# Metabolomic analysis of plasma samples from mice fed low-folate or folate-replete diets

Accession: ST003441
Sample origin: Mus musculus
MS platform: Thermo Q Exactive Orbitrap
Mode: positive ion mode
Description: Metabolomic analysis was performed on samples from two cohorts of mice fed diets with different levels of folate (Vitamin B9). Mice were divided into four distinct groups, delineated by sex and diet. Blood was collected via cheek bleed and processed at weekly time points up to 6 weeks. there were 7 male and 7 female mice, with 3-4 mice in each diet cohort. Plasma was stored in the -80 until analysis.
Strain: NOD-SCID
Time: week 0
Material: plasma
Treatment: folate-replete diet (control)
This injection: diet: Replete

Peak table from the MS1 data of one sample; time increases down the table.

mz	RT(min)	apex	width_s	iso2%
213.094	5.12	3.9e5	192	-
87.044	5.12	3.0e5	37	-
220.077	5.12	1.9e5	23	-
84.508	5.12	1.2e5	9	-
301.139	5.12	1.0e5	20	-
212.082	5.14	2.2e5	26	-
366.118	5.14	1.9e5	27	-
79.054	5.14	1.2e5	23	-
401.247	5.14	9.1e4	18	-
92.120	5.14	8.5e4	19	-
621.313	5.16	4.0e5	33	-
187.058	5.16	2.2e5	23	-
325.176	5.16	2.2e5	20	-
804.738	5.16	1.2e5	8	-
173.117	5.16	1.2e5	23	-
836.076	5.18	6.5e5	33	-
285.156	5.18	5.6e5	31	-
829.753	5.18	2.3e5	42	-
97.065	5.18	2.0e5	26	-
92.083	5.18	1.5e5	8	-
191.169	5.18	7.3e4	12	-
92.008	5.20	3.9e5	46	-
91.971	5.20	3.2e5	46	-
161.100	5.20	1.7e5	24	-
166.144	5.20	1.4e5	15	-
830.085	5.20	1.4e5	8	-
335.203	5.20	1.1e5	17	-
227.139	5.20	1.1e5	23	-
92.676	5.20	1.1e5	8	-
226.107	5.20	1.1e5	25	-
89.618	5.20	9.8e4	14	-
127.050	5.20	8.6e4	25	-
124.039	5.20	8.4e4	25	-
820.583	5.20	8.3e4	12	-
296.258	5.20	8.1e4	15	-
212.106	5.22	4.1e5	8	-
143.070	5.22	2.5e5	20	-
396.916	5.22	1.1e5	20	-
212.128	5.22	1.1e5	23	-
228.123	5.22	1.1e5	33	-
